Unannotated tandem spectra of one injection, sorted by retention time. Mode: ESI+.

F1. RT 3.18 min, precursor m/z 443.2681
strong (>30%): 367.2813 359.2453 369.2890 341.2354 443.2676
medium (5-30%): 383.2501 345.2320 327.2204 323.2215 370.1052 401.2508
weak (<5%): 309.2067 401.2855 387.7601 366.1095 366.1308 374.0021 368.9696 368.0998 401.2636 370.9825 369.1797

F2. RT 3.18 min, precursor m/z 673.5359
strong (>30%): 329.2419 574.3818 629.4001 673.5335
medium (5-30%): 515.3115 367.2802 369.3334 389.2627 629.4465 631.5143
weak (<5%): 616.1845 453.3719 656.1713 328.1932 572.5535 647.4823 199.0199 629.4978 614.1718 547.3596 627.3766 341.2331

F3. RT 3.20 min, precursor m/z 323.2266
strong (>30%): 302.3065 323.2241 59.0580 302.1987 302.3207 271.1601
medium (5-30%): 127.0832

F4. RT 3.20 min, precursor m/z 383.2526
strong (>30%): 341.2384 359.2474 383.2545
medium (5-30%): 323.2286 377.2520 323.3126
weak (<5%): 323.1857 56.9713 323.2098 355.2503 302.2962 281.1749 109.1024 135.1162 361.8809

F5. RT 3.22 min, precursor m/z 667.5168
strong (>30%): 219.1735 597.4000
medium (5-30%): 667.5172 552.4016 580.3706
weak (<5%): 341.2338 607.4909 203.1424 359.2435 327.2178 345.2304 323.2251 534.3996 383.2450 163.1111 625.4981 309.2087

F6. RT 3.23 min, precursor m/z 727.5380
strong (>30%): 719.5618 667.5171
medium (5-30%): 443.2673
weak (<5%): 607.4996 383.2509 327.2215 685.5303 700.4561 345.2309 677.3080 719.3477 727.5482 309.2081 341.2325 649.5125 401.2572 641.3729 665.4014 597.3984 517.3906 719.4670

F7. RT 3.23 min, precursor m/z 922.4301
strong (>30%): 667.5167 922.4293 719.5596 656.1713
medium (5-30%): 443.2688 345.2324 327.2187 341.2343
weak (<5%): 383.2430 607.4924 401.2563 359.2477 727.5418 727.4675 594.1664 727.5710 719.9279 659.2773 612.1747 667.3725 654.0656 309.2249

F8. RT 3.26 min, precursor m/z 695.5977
strong (>30%): 351.3076 602.3564
medium (5-30%): 695.5977
weak (<5%): 350.3036 580.5355 384.1892 219.1745

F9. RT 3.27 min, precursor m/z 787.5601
strong (>30%): 787.5594 443.2678 351.3080
medium (5-30%): 727.5409 667.5178 695.6005 327.2204 345.2325 184.0732 653.5038 383.2476 635.4866 401.2550
weak (<5%): 695.4651 727.4586 695.3504 461.2785 695.5157 503.3281 309.2079 350.3040 503.3050

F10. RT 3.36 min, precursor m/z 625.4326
strong (>30%): 574.3820 515.3103
medium (5-30%): 625.4316
weak (<5%): 369.3346 146.9811 471.2847

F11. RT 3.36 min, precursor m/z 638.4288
strong (>30%): 574.3818 625.4349 515.3114 638.4265
medium (5-30%): 582.2743 59.0616 353.1863 582.2523 184.0703
weak (<5%): 526.2244 625.3101 165.0326 354.1857 471.2870 498.1725 241.0664 515.3559 625.2676 582.2957 230.1003 369.3351 432.3848

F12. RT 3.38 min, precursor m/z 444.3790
strong (>30%): 444.3777 59.0621 413.2654 431.3865
medium (5-30%): 431.2623 342.2349 431.2449 409.3040 399.2509 228.1983 371.3102
weak (<5%): 328.2216 389.2204 360.2466 341.2360 147.0770 301.1338 133.0960 184.0721 184.1697 59.0822 431.1667

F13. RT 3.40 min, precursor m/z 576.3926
strong (>30%): 552.4023
medium (5-30%): 184.0730 576.3918 534.3915 531.2755 517.3179
weak (<5%): 369.3367 119.0848 263.1281 516.3174 397.2021 550.6371

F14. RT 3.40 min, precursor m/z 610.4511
strong (>30%): 552.4010 576.3897
medium (5-30%): 565.2513 517.3192 576.3345 184.0730 534.3880
weak (<5%): 355.0673 531.2806 516.3115 531.2635 509.1850 263.1335 475.3145 411.1778 604.5709

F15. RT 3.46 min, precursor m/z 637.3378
strong (>30%): 637.3382 600.4012 541.3239 600.4498
medium (5-30%): 581.2768 353.1852 177.0919 525.2141 525.1758 393.0876 581.2485
weak (<5%): 510.3567 369.3468 297.1240 165.0291 337.0201 241.0614 133.0882 395.3508 415.2305 583.4307 415.2496

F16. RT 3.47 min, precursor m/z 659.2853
strong (>30%): 637.3073 659.2832
medium (5-30%): 654.3367 581.2714
weak (<5%): 353.1876 393.0871 525.1851 581.2387 337.0226

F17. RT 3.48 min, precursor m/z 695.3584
strong (>30%): 695.3569 682.3600
medium (5-30%): 637.3362 59.0621 659.2838
weak (<5%): 659.3251 581.2795 637.2968 665.3363 682.4448 654.3336 580.5283 353.1951 581.2495 693.1843 659.3453 531.2722 580.5508 682.4941

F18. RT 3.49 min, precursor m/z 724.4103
strong (>30%): 695.3603
medium (5-30%): 682.3602 637.3429 88.1120
weak (<5%): 682.4022 695.4340 722.1074 659.2855 635.2104 580.5341 581.2811 637.3002 698.6948 695.2816 391.2920 88.0753

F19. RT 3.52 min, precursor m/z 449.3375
strong (>30%): 59.0620 449.3371
medium (5-30%): 385.3318
weak (<5%): 284.2875 403.3106 407.2629 403.2766 403.2284 403.3390 385.3660

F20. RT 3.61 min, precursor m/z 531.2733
strong (>30%): 531.2720 119.0850 436.3399
medium (5-30%): 391.2861 133.0646 413.2632 307.1139 475.2992 397.2045 411.1769 419.2316 235.1445
weak (<5%): 243.0998 279.1572 363.1741 263.1278 492.4095 149.0219 279.1711 292.9891 251.0413 111.0477

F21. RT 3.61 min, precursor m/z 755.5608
strong (>30%): 480.2776 498.2882
medium (5-30%): 755.5602 738.5338 462.2665 337.2522 355.2622 126.0213
weak (<5%): 531.2709 319.2419 720.5247

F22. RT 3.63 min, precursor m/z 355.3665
strong (>30%): 355.3656
medium (5-30%): 181.9449 152.0608 337.1868
weak (<5%): 127.0838

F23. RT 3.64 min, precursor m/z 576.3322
strong (>30%): 531.2717 576.3314 119.0856 397.1987
medium (5-30%): 559.4717 480.2727 133.0629 411.1765 498.3138 498.3504 408.9965 263.1302 481.2939 307.1190 243.0995 135.0825
weak (<5%): 498.4113 462.2729 355.2572 414.2680 531.2406 235.1576

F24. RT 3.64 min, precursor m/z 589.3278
strong (>30%): 589.3273 531.2680 576.3333
medium (5-30%): 59.0621 576.4041 397.2063 480.2814 558.3762 576.5123
weak (<5%): 59.0727 572.4225 559.4780 530.3179 576.4297 263.1278 463.3857 177.0626 572.3380 243.0956 576.3792 145.0963 462.2956

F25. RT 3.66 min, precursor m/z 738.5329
strong (>30%): 702.5108 480.2805
medium (5-30%): 498.2848 177.0909 738.5365 462.2656 355.2626 503.2875 337.2556 348.3243
weak (<5%): 702.4273 126.0213 702.4666 642.3684 337.2671 319.2385 703.3645 642.4113 702.3451 391.2974 616.1896

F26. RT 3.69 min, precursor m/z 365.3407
strong (>30%): 332.2911
medium (5-30%): 347.3131 109.1005 332.1694 235.0383 281.1974 220.9665 67.0553
weak (<5%): 180.0695 222.1253 282.1473 99.0630 240.1310 239.2395 222.0856 142.0849 135.1200 84.0813 128.9544

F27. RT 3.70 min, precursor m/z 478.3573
strong (>30%): 88.1125
medium (5-30%): 365.3234
weak (<5%): 88.0762 460.4120 320.2899 355.2290 88.0842 347.3116

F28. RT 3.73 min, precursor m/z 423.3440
strong (>30%): 423.3421 383.3292
medium (5-30%): 381.2955 383.2993
weak (<5%): 251.0103 298.3135 383.2218 341.0018 296.9770 271.2037 383.1679 233.0038 383.2605

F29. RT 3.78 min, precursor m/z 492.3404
strong (>30%): 149.0236
medium (5-30%): 391.2838 102.1285 167.0334 492.3412
weak (<5%): 279.1593 475.2974 419.2302 363.1726 121.0290 209.0847 251.0491

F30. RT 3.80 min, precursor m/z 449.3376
strong (>30%): 401.3421 59.0622 449.3359
medium (5-30%): 383.3318
weak (<5%): 365.3207 177.1295 257.1861 147.1208 325.2944 400.0659 271.2043 175.1120 219.2129 59.0858 187.1501 159.1180 157.1075 207.2002 205.1944 201.1622

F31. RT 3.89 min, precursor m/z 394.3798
strong (>30%): 59.0627 381.3832 381.2925
medium (5-30%): 394.3747 374.2863 151.0265 195.1203 377.3237 319.2964 150.0264 59.0833 381.3123 149.0250 152.0332 58.8874
weak (<5%): 296.9806 133.0870 208.9644 380.9209 336.3213 336.3362 58.8950

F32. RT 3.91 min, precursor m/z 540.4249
strong (>30%): 540.4302 512.4125
medium (5-30%): 421.3662 477.3894 512.3839 495.3627 327.2051 479.2899 449.3577 177.0910 379.3593 467.3822 467.3693 431.3580 512.3668 477.3582 495.3429
weak (<5%): 505.4558 133.0829 512.3467 523.4098 417.3463

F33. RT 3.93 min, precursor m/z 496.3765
strong (>30%): 496.3718 184.0722
medium (5-30%): 363.1745 492.4064 453.3344 414.2699 478.3678 475.2954 478.3321 251.0469 419.2366 283.1757 461.3507
weak (<5%): 104.1049 492.3238 307.1080 62.0640 258.1146 479.3976 478.3870 419.2640 71.0890

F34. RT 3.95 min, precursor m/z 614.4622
strong (>30%): 614.4608 177.0899 592.4331
medium (5-30%): 415.2319
weak (<5%): 574.4399 555.3362 133.0650 596.4381 555.1631 592.3386 496.3697 184.0714 496.3313 413.2717 334.2391 592.4743 496.1530 612.5126 496.4376 599.2645 592.2953 556.4250

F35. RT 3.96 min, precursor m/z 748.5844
strong (>30%): 413.2663 614.4598 748.5790
medium (5-30%): 614.1779 177.0910 358.3068 592.4337 184.0724 415.2353 615.2099
weak (<5%): 614.4114 219.1742 411.9629 185.0753 730.5491 674.2436 341.0940 592.4048 614.5085 391.2891 555.1674 688.3492

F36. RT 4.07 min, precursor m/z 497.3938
strong (>30%): 497.3936 484.4075 484.3828 59.0627 184.0730
medium (5-30%): 484.3398 430.3854 439.3639 479.3235 415.2712 480.4047 467.3260 467.3472 303.1552 495.7892 484.1117 104.1058 283.1790 185.0788
weak (<5%): 443.3119 124.9996 484.3135

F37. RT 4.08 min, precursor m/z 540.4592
strong (>30%): 526.4429 540.4526 102.1280 526.3829 327.2023
medium (5-30%): 497.3571 526.3674 497.3913 526.4132 526.3179 413.2680 523.4182 497.3400 225.0606 454.2548 316.2817 509.4264 477.3832
weak (<5%): 133.0883 223.0558 484.3865 184.0769

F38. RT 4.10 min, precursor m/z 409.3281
strong (>30%): 149.0230 150.0265 392.2873 409.3284
medium (5-30%): 167.0335 280.1627 168.0372 279.1585
weak (<5%): 71.0862 57.0716 113.1320 209.0799 262.1562 121.0285 114.1354 261.1519 392.3216 181.0477 72.0910

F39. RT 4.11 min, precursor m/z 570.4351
strong (>30%): 570.4377 177.0903
medium (5-30%): 409.3296 392.2889 371.2075 149.0229 133.0643 150.0262
weak (<5%): 413.2694 409.2152 568.6272 184.0757 167.0330 279.1544 280.1605 191.0737 409.3822 553.4120 132.1397 553.4502 535.5120 101.0623

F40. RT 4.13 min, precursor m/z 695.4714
strong (>30%): 580.4328
medium (5-30%): 184.0735 219.1727 580.5365 695.4727 678.4450
weak (<5%): 570.4300 460.2910 635.1901 622.3728 59.0646 562.4172 242.1133 489.1867 203.1429 651.8386 617.1752 580.7755 580.3718 563.4620 269.0999 563.4939

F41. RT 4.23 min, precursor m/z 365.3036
strong (>30%): 365.3023
weak (<5%): 281.1848 264.1463 84.0844 279.0131 266.1328 322.9009 282.1420 139.1349 240.1327 59.0620 59.0729 235.0345 88.1130 188.1192 179.1196

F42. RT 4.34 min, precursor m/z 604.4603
strong (>30%): 580.4312
medium (5-30%): 586.4484 184.0723 562.4197 545.3461 334.2397
weak (<5%): 352.2500 253.2166 587.3326 544.3354 214.1532 578.5742 503.3537 397.3631

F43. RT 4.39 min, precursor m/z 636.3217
strong (>30%): 606.4507 619.2949
medium (5-30%): 588.4509 184.0727 636.3203 334.2398
weak (<5%): 352.2528 589.2822 570.4562 563.2365

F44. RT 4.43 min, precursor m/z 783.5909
strong (>30%): 480.2781 498.2875 647.5099 766.5657
medium (5-30%): 462.2669 184.0727 337.2522 126.0218 393.2929
weak (<5%): 355.2657 413.2659 319.2416 765.5287 540.3346 628.4550 647.5472 185.0746 647.3963 647.4561 496.6945 767.1254 314.1455

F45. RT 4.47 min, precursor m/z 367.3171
strong (>30%): 367.3183 350.3409
medium (5-30%): 280.0995 350.2224 220.9701
weak (<5%): 284.1537 88.1125 349.2233 307.1469 325.0258 153.0529 350.2993 154.1196 279.0958 333.2994 199.0342 241.1254 224.1046 325.1564 325.1954 202.1245 220.8973

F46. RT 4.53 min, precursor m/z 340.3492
strong (>30%): 338.3413 340.3483
medium (5-30%): 321.3143 303.3034 323.3207 305.3125
weak (<5%): 296.3310 149.1335 135.1166 282.2823 57.0717 83.0846 121.1022 237.2281 320.3297 98.1041 177.1623 163.1471 219.2092 69.0714 251.2381 208.2105

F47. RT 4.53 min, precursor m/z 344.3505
strong (>30%): 344.3492 340.3474
medium (5-30%): 338.3401 327.0815 321.3153
weak (<5%): 323.3175 303.3036 305.3141 339.2698 152.0634 215.0253 327.1997 178.1687 240.2363 207.2185 178.1932 296.3290

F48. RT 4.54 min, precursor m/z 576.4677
strong (>30%): 360.3231 576.4670
medium (5-30%): 352.2511 559.4653 338.3387 558.4529 334.2399 376.2915 559.3785
weak (<5%): 376.3105 303.2998 559.4947 541.4587 394.2960 124.0062 238.9387 239.1357

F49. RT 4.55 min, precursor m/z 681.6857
strong (>30%): 344.3499 338.3418
medium (5-30%): 681.6822 321.3148 303.3044
weak (<5%): 343.3483 675.6768 149.1327

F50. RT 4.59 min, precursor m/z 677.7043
strong (>30%): 339.3461 340.3494 338.3425
medium (5-30%): 322.3188 321.3157 673.5286
weak (<5%): 323.3224 304.3091 303.3052 305.3127 184.0737 617.1797

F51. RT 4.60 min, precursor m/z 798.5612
strong (>30%): 798.5594 780.5533 339.3455 677.6817
medium (5-30%): 391.2844 184.0729 338.3423 340.3490 149.0233 322.3200
weak (<5%): 304.3064 323.3223 279.1590 167.0334 321.3154 303.3054 305.3093 618.1851 617.1876 677.5604 261.1492 185.0745

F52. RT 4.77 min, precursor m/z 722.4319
strong (>30%): 722.4283 621.3098
medium (5-30%): 102.1283 666.3651 509.1841
weak (<5%): 565.2465 433.1522 453.1216 335.1764 279.1148 271.2047 223.0517

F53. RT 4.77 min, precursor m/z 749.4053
strong (>30%): 722.4283 621.3087
medium (5-30%): 129.1017 749.3987 509.1843 565.2414
weak (<5%): 643.2915 87.0561 184.0726 453.1220 433.1544 335.1789 569.2462 623.3022 279.1156 271.2034

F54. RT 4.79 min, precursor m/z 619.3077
strong (>30%): 565.2463 509.1837
medium (5-30%): 223.0510 453.1233 279.1130 397.0568 241.0616 335.1761
weak (<5%): 297.1260 271.2039 569.2413 215.1437 175.0161 159.0791 565.4376 377.0828 297.1408 205.0397 507.5467

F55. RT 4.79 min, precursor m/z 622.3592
strong (>30%): 510.1893 566.2512 509.1853
medium (5-30%): 454.1263 223.0519 453.1226 279.1143 336.1805 565.2472 280.1179 335.1768 272.2088 224.0549 271.2052
weak (<5%): 434.1576 398.0633 215.1423 433.1529 397.0599 620.3228 216.1455 241.0621

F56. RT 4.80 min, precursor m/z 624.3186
strong (>30%): 624.3196 622.3132 510.1873
medium (5-30%): 454.1255 568.2552 512.1935 511.1927 223.0511 509.1849 566.2515 453.1241 224.0546 279.1151 280.1170 567.2535
weak (<5%): 434.1569 336.1802 272.2090 455.1265 398.0612 456.1298 335.1804

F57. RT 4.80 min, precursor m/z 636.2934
strong (>30%): 624.3176
medium (5-30%): 512.1957 568.2546 511.1917 622.3115 567.2543 455.1302
weak (<5%): 621.3096 623.3143 281.1228 456.1314 510.1831 336.1807 454.1237 223.0512 225.0537 272.2086 224.0556 280.1166 279.1127 435.1578 337.1841

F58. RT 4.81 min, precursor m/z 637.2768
strong (>30%): 621.3052
medium (5-30%): 565.2427 509.1827 624.3194
weak (<5%): 620.4858 453.1226 335.1752 511.1895 568.2497 622.3223 455.1331 512.1961 619.2952 223.0486 279.1107 397.0549 366.2657 215.1441 510.1852 271.2037 581.2347

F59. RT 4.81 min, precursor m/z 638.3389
strong (>30%): 621.3046 565.2433 509.1813
medium (5-30%): 335.1755 453.1200 271.2046 279.1132 622.3604 638.3312 622.9305 623.1253 223.0508 623.3139 623.5195 215.1425 622.7637 397.0589 619.3223
weak (<5%): 433.1525 622.7263 622.5687 297.1242

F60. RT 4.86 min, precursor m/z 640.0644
strong (>30%): 623.3159
medium (5-30%): 622.3129 511.1907 567.2533 510.1877
weak (<5%): 566.2495 454.1249 455.1274 336.1794 509.1844 223.0511 280.1172 279.1137 335.1763 337.1824 224.0547 272.2083

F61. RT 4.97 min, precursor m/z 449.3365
strong (>30%): 59.0625 436.3419 449.3376 149.0235 391.2859 413.2667
medium (5-30%): 419.3240 419.3127
weak (<5%): 419.3022 167.0347 350.1984 167.0496 275.1659 279.1604 191.0696 184.0750 436.3738 59.9653 391.3105

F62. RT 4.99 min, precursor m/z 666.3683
strong (>30%): 666.3669 643.2921 621.3096
medium (5-30%): 565.2469 509.1860
weak (<5%): 626.4155 643.4451 453.1270 638.3374 535.2341 591.2941 271.2049 279.1175 433.1554 506.3575

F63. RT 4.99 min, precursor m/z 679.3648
strong (>30%): 679.3636 666.3677 621.3096
medium (5-30%): 643.2924 59.0625 565.2481 509.1836
weak (<5%): 453.1254 643.4290 619.1827 433.1541 677.2269 638.3451 643.4614 335.1799 223.0513 223.0715 666.4363 279.1158

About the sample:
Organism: Mus musculus
Time: 10 months
Material: plasma
Treatment: maternal control diet plus BPA
Study: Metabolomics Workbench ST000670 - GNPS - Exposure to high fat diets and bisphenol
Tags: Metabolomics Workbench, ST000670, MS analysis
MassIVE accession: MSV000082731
